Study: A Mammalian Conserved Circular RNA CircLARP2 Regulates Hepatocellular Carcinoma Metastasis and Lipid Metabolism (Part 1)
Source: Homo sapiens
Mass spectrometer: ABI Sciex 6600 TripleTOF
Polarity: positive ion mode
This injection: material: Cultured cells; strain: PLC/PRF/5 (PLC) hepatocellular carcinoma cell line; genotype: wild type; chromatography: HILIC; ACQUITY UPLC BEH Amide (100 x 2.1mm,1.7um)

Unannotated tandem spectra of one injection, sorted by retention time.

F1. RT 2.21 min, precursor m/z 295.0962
     mass        RA
===================
   57.070        50
  136.061       100

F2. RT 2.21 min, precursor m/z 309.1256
     mass        RA
===================
   59.051       100

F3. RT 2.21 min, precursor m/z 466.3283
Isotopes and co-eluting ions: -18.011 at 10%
     mass        RA
===================
  104.102        50
  240.094        50
  294.319       100
  312.314        50
  448.298        50
  448.315        50

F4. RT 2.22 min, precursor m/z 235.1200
     mass        RA
===================
   43.017        33
   44.048        33
   57.067        33
   69.035        33
   81.066        33
   82.048        33
  103.052       100
  103.063        33
  105.064        33
  110.063        33
  110.078        67
  114.120        67
  114.133        67
  115.131       100
  119.085        33
  163.089        33
  179.093        33
  230.257        67
  235.122        67

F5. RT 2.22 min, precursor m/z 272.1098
     mass        RA
===================
   43.052        25
   44.048        75
   45.031        25
   57.067        50
   57.075        50
   62.060       100
   62.064        25
   70.061        25
   70.071        50
   71.089        75
   85.103        50
   90.052        50
  141.101        25
  149.080        25
  165.988        25
  168.005        50
  230.150        50
  254.276        50

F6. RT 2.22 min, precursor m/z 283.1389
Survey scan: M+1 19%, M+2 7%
     mass        RA
===================
  134.074        13
  151.106       100
  272.300        13
  283.137        13

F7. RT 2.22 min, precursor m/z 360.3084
     mass        RA
===================
   88.024       100

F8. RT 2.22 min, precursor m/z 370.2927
     mass        RA
===================
   60.081       100
   70.066       100
   85.024       100
   89.058       100
   91.056       100
  163.035       100
  220.056       100

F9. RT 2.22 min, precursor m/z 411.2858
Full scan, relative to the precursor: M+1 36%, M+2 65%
     mass        RA
===================
   57.065        25
   71.083        25
   75.044        50
   85.096        25
  112.994       100
  113.000        50
  203.996        75
  204.009        50

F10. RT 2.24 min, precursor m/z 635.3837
     mass        RA
===================
   81.068        67
   89.061       100
  133.088        67
  177.105        33
  184.074        67
  307.293        33
  494.365        33
  635.386        67

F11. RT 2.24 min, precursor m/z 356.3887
     mass        RA
===================
   57.070       100
  125.132       100
  184.071       100
  327.145       100

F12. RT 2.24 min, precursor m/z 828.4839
     mass        RA
===================
   86.093        15
  184.069        30
  184.080        30
  645.461        30
  768.599        15
  769.453       100
  769.472        30
  769.488        82
  769.542        15
  770.521        15
  770.595        15
  811.430        15
  811.474        44
  811.506        15
  825.932        15

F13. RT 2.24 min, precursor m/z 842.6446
     mass        RA
===================
  184.076       100
  659.488        20
  782.492        20
  782.543        60
  782.582        60
  782.598        20
  783.502        60
  783.545        20
  784.513        20
  784.580        40
  824.604        20
  825.492        20
  828.543        20

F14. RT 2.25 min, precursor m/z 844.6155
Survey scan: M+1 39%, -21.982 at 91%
     mass        RA
===================
   86.096         9
  184.071       100
  504.348         9
  559.270         9
  661.474         9
  785.454        26
  785.501         9
  786.612        26
  786.644        17
  804.543         9
  841.965         9
  842.031        17
  842.553         9
  842.589         9
  842.614         9
  842.651         9

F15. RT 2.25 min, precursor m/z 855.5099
     mass        RA
===================
   86.100        25
  184.059        25
  184.072        25
  754.503       100
  754.538        75
  754.569        25
  770.459        25
  770.498        50
  770.533        50
  796.437        75
  796.461       100
  796.496        75
  796.540        50
  837.519        25
  844.581        25
  852.896        25

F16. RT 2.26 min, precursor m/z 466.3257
     mass        RA
===================
  104.101        50
  181.027       100
  184.071        50
  294.316       100
  448.303        50

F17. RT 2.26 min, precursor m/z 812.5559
     mass        RA
===================
  184.067       100
  185.071         9
  185.079         4
  629.460         4
  629.495         9
  635.393         4
  635.429         4
  753.388         4
  753.477        24
  754.507        13
  754.538         9
  754.600         4
  769.441         4
  810.045        13

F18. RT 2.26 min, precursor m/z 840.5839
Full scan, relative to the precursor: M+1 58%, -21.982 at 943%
     mass        RA
===================
   86.095         3
  184.071        10
  185.067         3
  185.080         3
  723.464         3
  754.527         3
  755.515        13
  755.561         7
  781.494        16
  781.549        18
  781.576         7
  782.555        10
  782.574         7
  782.594         3
  782.617         7
  806.542         3
  812.483         3
  812.519         3
  812.591        10
  812.611         7
  812.663         7
  812.699         3
  822.584         3
  837.925         3
  840.576       100

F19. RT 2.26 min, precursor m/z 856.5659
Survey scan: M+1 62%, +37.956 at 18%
     mass        RA
===================
   86.095         3
  125.002         3
  184.080        14
  673.520         3
  755.503         3
  755.550         5
  771.458         3
  771.536         3
  782.558         5
  782.590         5
  782.625         3
  796.516         3
  797.484        17
  798.548         3
  846.543         3
  846.604         3
  846.637         3
  853.828         3
  853.873         3
  856.577       100

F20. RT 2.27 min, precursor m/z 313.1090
     mass        RA
===================
  136.063       100
  213.114        33

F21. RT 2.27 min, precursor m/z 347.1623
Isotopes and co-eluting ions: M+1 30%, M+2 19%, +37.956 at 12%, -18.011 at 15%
     mass        RA
===================
   97.010        33
  119.086        33
  137.084        33
  154.125        67
  169.063        33
  212.112        67
  244.141       100

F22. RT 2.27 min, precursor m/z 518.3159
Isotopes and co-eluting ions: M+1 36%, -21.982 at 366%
     mass        RA
===================
  459.214        50
  459.250       100

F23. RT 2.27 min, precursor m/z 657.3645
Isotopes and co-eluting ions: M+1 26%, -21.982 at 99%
     mass        RA
===================
  184.071        25
  657.357       100

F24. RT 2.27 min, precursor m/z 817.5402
     mass        RA
===================
  184.074       100
  185.073        19
  550.327         2
  551.316         2
  758.500         3
  758.539         2
  759.584         2
  815.032         3

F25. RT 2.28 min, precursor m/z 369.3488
     mass        RA
===================
  100.075        67
  160.037        33
  161.128        33
  162.036        67
  203.072        33
  204.026        33
  217.058        33
  218.067        67
  219.065       100
  222.030        33
  236.056        33
  310.251        33
  369.351        67

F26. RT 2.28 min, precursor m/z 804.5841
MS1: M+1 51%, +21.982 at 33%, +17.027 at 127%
     mass        RA
===================
   86.097         3
   86.103         2
  184.072        71
  185.078         2
  198.081         2
  392.284         2
  415.307         2
  550.307         2
  550.330         2
  621.503         3
  745.421         3
  745.452         5
  745.479         5
  745.513         3
  746.607         2
  802.062         2
  804.579       100

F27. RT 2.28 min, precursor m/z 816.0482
     mass        RA
===================
   86.099         4
  184.070       100
  185.078         5
  550.317         4
  756.500         7
  757.463         4
  757.509         5
  804.543         5
  804.571         5
  804.595         5
  804.619         4

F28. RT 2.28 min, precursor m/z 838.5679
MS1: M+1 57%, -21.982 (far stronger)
     mass        RA
===================
  146.975        12
  184.072        99
  185.075        12
  262.047        12
  633.496        12
  655.474        12
  655.517        12
  779.483       100
  780.515        12
  780.551        12
  815.525        12
  815.594        12
  815.606        25
  816.553        37
  816.593        50
  816.641        37
  820.513        12
  835.941        12
  835.970        12
  836.035        25

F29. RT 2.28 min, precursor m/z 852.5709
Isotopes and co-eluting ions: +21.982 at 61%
     mass        RA
===================
  184.076       100
  185.078        33
  767.544        33
  779.514        33
  793.425        33
  793.477        67
  793.513        33
  794.574        33
  794.617        33
  838.560        67
  838.609        33
  838.661       100

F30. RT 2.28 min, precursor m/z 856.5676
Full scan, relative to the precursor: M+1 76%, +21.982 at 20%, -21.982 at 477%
     mass        RA
===================
  184.076        10
  673.520         2
  797.404         2
  797.456         7
  797.484        12
  797.523        10
  798.560         5
  852.583         5
  856.568       100

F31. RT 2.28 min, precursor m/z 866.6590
     mass        RA
===================
  184.065        23
  723.520        11
  781.607        23
  797.448        11
  806.581        23
  807.523        23
  807.563        23
  808.498        11
  808.550        11
  808.594        23
  856.539        23
  856.605        23
  858.103        11
  866.670       100

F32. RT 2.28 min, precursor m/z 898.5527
     mass        RA
===================
  782.538        50
  782.558        50
  813.556        50
  816.581        50
  839.471       100
  839.492        50
  839.512       100
  866.674        50

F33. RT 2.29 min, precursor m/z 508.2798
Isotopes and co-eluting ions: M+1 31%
     mass        RA
===================
   44.049       100
  104.106       100
  104.113        50
  184.067       100
  490.418        50

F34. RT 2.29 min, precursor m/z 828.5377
     mass        RA
===================
   86.091         2
  184.072         8
  645.457         2
  645.482         4
  757.505         2
  769.468        18
  794.637         2
  811.473         2
  816.593        40
  816.694         2
  825.940         2
  828.547       100

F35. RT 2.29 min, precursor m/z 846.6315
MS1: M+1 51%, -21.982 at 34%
     mass        RA
===================
   86.093         2
  184.070        48
  185.077         2
  580.355         2
  769.460         2
  786.498         2
  787.448         4
  787.495         6
  787.610         2
  828.490         2
  828.559         6
  828.632         2
  843.919         2
  843.981         2
  844.005         2
  846.636       100

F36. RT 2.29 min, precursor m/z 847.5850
     mass        RA
===================
   86.092         6
  104.107         6
  184.074       100
  185.067        11
  185.084        11
  299.116         6
  706.555         6
  788.422         6
  788.462        11
  788.525         6
  844.965         6

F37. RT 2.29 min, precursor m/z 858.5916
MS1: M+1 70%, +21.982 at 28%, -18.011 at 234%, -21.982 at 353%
     mass        RA
===================
  184.070       100
  675.469        12
  798.520        36
  799.441        12
  799.485        36
  799.525        36
  799.573        12
  847.499        12
  847.552        24
  847.589        12
  847.626        12
  847.663        12
  847.695        12
  856.560        12

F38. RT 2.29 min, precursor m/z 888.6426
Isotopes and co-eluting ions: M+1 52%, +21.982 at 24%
     mass        RA
===================
  184.074        15
  884.625        10
  885.846         5
  888.633       100

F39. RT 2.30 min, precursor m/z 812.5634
     mass        RA
===================
   86.096         4
  184.068       100
  184.101         3
  185.074         6
  186.070         3
  629.494         4
  753.492        31
  792.566        31
  792.614        22
  810.012         3
  810.060         3
  810.108         3

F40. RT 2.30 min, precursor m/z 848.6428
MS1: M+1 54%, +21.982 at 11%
     mass        RA
===================
  104.106         3
  184.076        35
  185.076         6
  262.044         3
  665.517         3
  665.538         3
  771.449         3
  771.476         3
  789.444         3
  789.468         6
  789.511         3
  790.570         3
  830.517         6
  830.578        15
  846.006         3
  848.636       100
